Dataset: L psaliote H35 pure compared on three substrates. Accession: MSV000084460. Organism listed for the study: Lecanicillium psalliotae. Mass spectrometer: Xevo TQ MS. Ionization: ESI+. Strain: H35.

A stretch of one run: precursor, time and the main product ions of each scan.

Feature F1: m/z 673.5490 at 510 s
651.458 ... 4201
633.434 ... 4974
631.375 ... 4057
615.481 ... 5505
613.469 ... 3913
585.407 ... 3478
545.381 ... 10000
490.334 ... 8403
468.367 ... 3042
433.296 ... 3913
337.284 ... 3042
337.207 ... 2898
331.137 ... 3333
320.222 ... 9850
319.226 ... 4925
257.026 ... 6667
146.112 ... 6667
89.060 ... 3478

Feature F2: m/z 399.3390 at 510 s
382.362 ... 6060
359.021 ... 3940
307.140 ... 10000
306.232 ... 9393
287.244 ... 7554
255.198 ... 3940
233.215 ... 10000
228.185 ... 7273
175.143 ... 5754
148.114 ... 6024
147.119 ... 4243
135.121 ... 4847
97.102 ... 5150
97.062 ... 4544

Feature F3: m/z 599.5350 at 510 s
465.704 ... 1347
464.007 ... 1435
412.821 ... 1317
397.804 ... 1347
350.070 ... 3045
344.958 ... 1493
339.291 ... 1435
273.232 ... 2752
263.235 ... 10000
244.194 ... 1376
189.160 ... 1332
189.152 ... 1299
135.119 ... 1347
133.100 ... 2665
119.083 ... 2196
109.100 ... 3163
84.116 ... 4011
67.055 ... 1464

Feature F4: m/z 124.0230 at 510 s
107.063 ... 10000
83.057 ... 6709

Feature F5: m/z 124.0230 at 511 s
122.075 ... 3983
83.059 ... 10000
66.033 ... 4359

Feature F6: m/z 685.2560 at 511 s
431.082 ... 1309
430.089 ... 2157
429.087 ... 4895
400.984 ... 920
357.069 ... 1279
356.074 ... 1769
355.070 ... 2849
343.013 ... 1743
342.025 ... 2961
342.010 ... 1243
341.019 ... 10000
281.054 ... 1766
267.996 ... 776
266.999 ... 949
222.083 ... 1147
221.086 ... 1581
207.029 ... 1442
102.130 ... 606

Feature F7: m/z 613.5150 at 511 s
599.503 ... 10000
547.428 ... 3974
525.480 ... 2714
525.463 ... 3677
500.352 ... 5448
460.327 ... 3077
358.054 ... 2656
357.074 ... 6023
339.294 ... 8645
338.279 ... 2819
320.253 ... 2372
281.044 ... 2435
271.235 ... 8504
249.262 ... 2435
243.208 ... 4744
241.189 ... 2500
173.132 ... 2435
171.121 ... 2372

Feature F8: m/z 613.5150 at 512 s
599.546 ... 7502
599.511 ... 4189
599.482 ... 8244
543.488 ... 3689
525.473 ... 4215
461.405 ... 3563
369.321 ... 3626
357.056 ... 7498
339.291 ... 4127
337.257 ... 3800
333.313 ... 4627
279.224 ... 10000
277.219 ... 3582
267.988 ... 3438
179.145 ... 4064
135.120 ... 3186
105.071 ... 3188
95.088 ... 5968

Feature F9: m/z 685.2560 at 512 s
431.081 ... 1231
430.090 ... 2583
429.086 ... 4998
400.983 ... 763
357.077 ... 1632
357.060 ... 776
356.079 ... 1056
355.067 ... 4753
343.015 ... 2693
342.019 ... 3096
341.017 ... 10000
281.051 ... 1332
266.999 ... 1520
222.085 ... 982
221.083 ... 2979
207.031 ... 3110
147.066 ... 1355
73.047 ... 638

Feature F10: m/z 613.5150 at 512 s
599.501 ... 10000
595.466 ... 3467
522.407 ... 5067
491.412 ... 3359
440.191 ... 3306
372.218 ... 3733
356.071 ... 3892
355.064 ... 5346
337.278 ... 4047
335.261 ... 4474
289.217 ... 4799
283.054 ... 6348
278.230 ... 5279
277.216 ... 4905
261.231 ... 4781
221.084 ... 4054
179.146 ... 3573
105.073 ... 3945

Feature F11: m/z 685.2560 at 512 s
432.085 ... 600
431.091 ... 1544
430.092 ... 2461
429.090 ... 4561
400.993 ... 705
357.073 ... 806
356.071 ... 2151
355.071 ... 3794
343.017 ... 2212
342.018 ... 2834
341.016 ... 10000
283.047 ... 404
281.052 ... 1588
266.997 ... 1188
222.082 ... 820
221.083 ... 3276
208.041 ... 381
207.030 ... 1506

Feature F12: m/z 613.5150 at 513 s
599.497 ... 10000
597.486 ... 2956
543.479 ... 3654
523.459 ... 2432
391.317 ... 2357
357.077 ... 3393
356.073 ... 3143
339.279 ... 2340
335.262 ... 6285
325.270 ... 3218
303.267 ... 3778
300.293 ... 4040
282.057 ... 5349
279.223 ... 2643
277.214 ... 4825
268.993 ... 2526
241.191 ... 2170
73.049 ... 2282

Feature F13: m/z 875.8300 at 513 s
858.713 ... 769
857.710 ... 1314
802.675 ... 782
751.593 ... 749
613.487 ... 1278
598.475 ... 611
597.483 ... 1207
596.471 ... 4582
595.471 ... 10000
593.455 ... 1599
577.449 ... 822
539.455 ... 1089
522.439 ... 994
521.446 ... 1923
521.420 ... 1602
503.413 ... 744
447.349 ... 697
359.329 ... 706

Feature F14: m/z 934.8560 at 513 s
655.460 ... 712
654.475 ... 1574
653.469 ... 3818
638.482 ... 3511
637.479 ... 10000
319.222 ... 686

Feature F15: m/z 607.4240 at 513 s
552.335 ... 2678
551.328 ... 7212
497.269 ... 544
496.269 ... 2588
495.266 ... 10000
439.200 ... 1455
439.180 ... 414
415.034 ... 432
400.978 ... 518
356.060 ... 452
355.070 ... 2986
341.018 ... 372
298.826 ... 704
281.056 ... 477
281.043 ... 665
266.996 ... 1106
221.084 ... 750
73.050 ... 576

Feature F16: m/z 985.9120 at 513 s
983.691 ... 1839
970.664 ... 2873
969.748 ... 1379
906.047 ... 2816
856.592 ... 5344
784.491 ... 10000
766.521 ... 1437
747.031 ... 2471
701.497 ... 1379
689.524 ... 1379
688.516 ... 2653
687.503 ... 8390
685.497 ... 1662
633.405 ... 1437
599.481 ... 4311
337.275 ... 2414
153.095 ... 2184
145.064 ... 2701

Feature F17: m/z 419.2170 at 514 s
400.988 ... 1201
366.161 ... 2539
364.156 ... 1296
363.191 ... 1851
363.170 ... 10000
349.126 ... 800
349.090 ... 2534
341.321 ... 1934
337.178 ... 2101
329.225 ... 767
308.117 ... 867
307.111 ... 3464
307.095 ... 1459
254.132 ... 1134
251.042 ... 2467
250.055 ... 2534
247.198 ... 1134
151.115 ... 1000

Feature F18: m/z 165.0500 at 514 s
165.050 ... 845
149.062 ... 916
148.081 ... 3219
137.108 ... 829
137.093 ... 781
136.108 ... 732
136.090 ... 1269
135.090 ... 827
125.959 ... 1263
124.100 ... 2147
124.086 ... 10000
107.059 ... 1025

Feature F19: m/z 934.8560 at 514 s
655.483 ... 740
654.479 ... 2930
653.477 ... 3345
639.510 ... 531
639.477 ... 722
638.480 ... 3967
637.482 ... 10000
637.457 ... 3467
319.231 ... 639

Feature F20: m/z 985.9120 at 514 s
967.720 ... 1562
906.712 ... 1562
854.642 ... 1875
830.626 ... 2312
753.590 ... 1375
703.512 ... 2062
703.482 ... 1609
702.446 ... 1437
700.517 ... 10000
689.534 ... 8371
671.530 ... 2062
655.507 ... 1626
527.411 ... 1626
486.319 ... 1500
441.228 ... 9685
382.267 ... 2438
135.080 ... 1749
111.120 ... 1437

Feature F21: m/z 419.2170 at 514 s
401.339 ... 10000
376.113 ... 3770
367.156 ... 3279
363.188 ... 3255
363.167 ... 7563
347.305 ... 6395
338.184 ... 5899
308.095 ... 3770
307.224 ... 4097
307.116 ... 7540
255.209 ... 4426
252.052 ... 5574
251.053 ... 6228
229.117 ... 3443
211.140 ... 4917
151.038 ... 3934
141.087 ... 3114
80.951 ... 3770

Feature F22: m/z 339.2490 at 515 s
321.279 ... 331
302.087 ... 773
302.072 ... 912
301.073 ... 10000
299.322 ... 1512
299.102 ... 663
297.101 ... 634
286.285 ... 1210
285.279 ... 504
264.245 ... 762
256.124 ... 778
246.237 ... 792
163.146 ... 692
147.113 ... 994
139.869 ... 360
136.124 ... 475
123.114 ... 400
121.094 ... 346

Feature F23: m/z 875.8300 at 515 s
858.623 ... 1030
857.699 ... 1980
778.614 ... 1596
751.598 ... 1019
655.621 ... 2678
613.484 ... 1888
598.485 ... 1187
597.495 ... 1133
597.470 ... 2400
596.479 ... 5198
595.468 ... 10000
594.461 ... 1419
593.456 ... 3647
539.418 ... 1194
522.443 ... 2101
521.435 ... 5895
504.428 ... 1763
213.160 ... 1007

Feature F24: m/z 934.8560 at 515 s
655.489 ... 776
654.495 ... 729
654.462 ... 720
653.463 ... 4779
639.486 ... 609
638.488 ... 4050
637.519 ... 1436
637.479 ... 10000
597.485 ... 1168
319.220 ... 572

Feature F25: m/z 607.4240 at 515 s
552.329 ... 3953
551.329 ... 5996
551.299 ... 696
497.290 ... 1277
496.273 ... 6113
496.254 ... 2194
495.268 ... 10000
383.138 ... 941
356.090 ... 1024
356.072 ... 2871
355.070 ... 7944
340.035 ... 1313
326.957 ... 2517
281.053 ... 1774
266.996 ... 2365
221.080 ... 2080
149.049 ... 766
73.044 ... 766

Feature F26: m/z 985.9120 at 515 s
983.754 ... 10000
864.638 ... 5555
829.596 ... 4554
784.628 ... 4445
700.415 ... 3890
689.500 ... 3999
688.538 ... 4333
669.513 ... 3557
656.483 ... 4888
655.487 ... 3334
643.894 ... 7890
505.392 ... 3000
481.385 ... 5776
371.163 ... 3666
350.195 ... 2888
185.131 ... 2862
165.135 ... 3000
69.071 ... 2864

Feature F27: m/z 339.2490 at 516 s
302.081 ... 1991
301.135 ... 1125
301.072 ... 10000
285.273 ... 1687
282.148 ... 984
265.249 ... 2039
264.241 ... 797
215.051 ... 937
208.177 ... 797
177.166 ... 937
154.135 ... 678
149.135 ... 726
141.132 ... 1874
130.073 ... 817
121.098 ... 535
95.084 ... 1382
68.057 ... 937
67.055 ... 914

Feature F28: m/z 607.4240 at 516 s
553.336 ... 490
552.320 ... 1284
551.331 ... 6006
550.823 ... 586
496.268 ... 4707
495.267 ... 10000
489.101 ... 1710
439.202 ... 598
400.985 ... 933
365.420 ... 431
355.091 ... 707
355.074 ... 2484
341.908 ... 371
281.051 ... 526
266.995 ... 371
261.151 ... 454
227.200 ... 706
73.048 ... 694

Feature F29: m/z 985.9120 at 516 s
983.724 ... 4739
936.693 ... 2106
900.132 ... 1730
898.656 ... 4587
797.619 ... 1805
687.532 ... 2224
687.506 ... 2515
674.550 ... 3384
641.512 ... 1880
616.500 ... 2933
575.385 ... 1730
508.398 ... 5341
502.342 ... 1880
491.266 ... 1730
451.237 ... 2632
309.131 ... 6544
297.224 ... 10000
217.196 ... 2407

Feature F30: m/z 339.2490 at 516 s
301.203 ... 5877
301.078 ... 10000
276.866 ... 3593
271.158 ... 8842
258.860 ... 5792
257.904 ... 4222
256.862 ... 8842
230.865 ... 5134
218.999 ... 3386
214.913 ... 6789
196.989 ... 4166
184.862 ... 3593
170.927 ... 4394
170.876 ... 3464
166.865 ... 3708
148.939 ... 6275
137.136 ... 3195
131.082 ... 4620
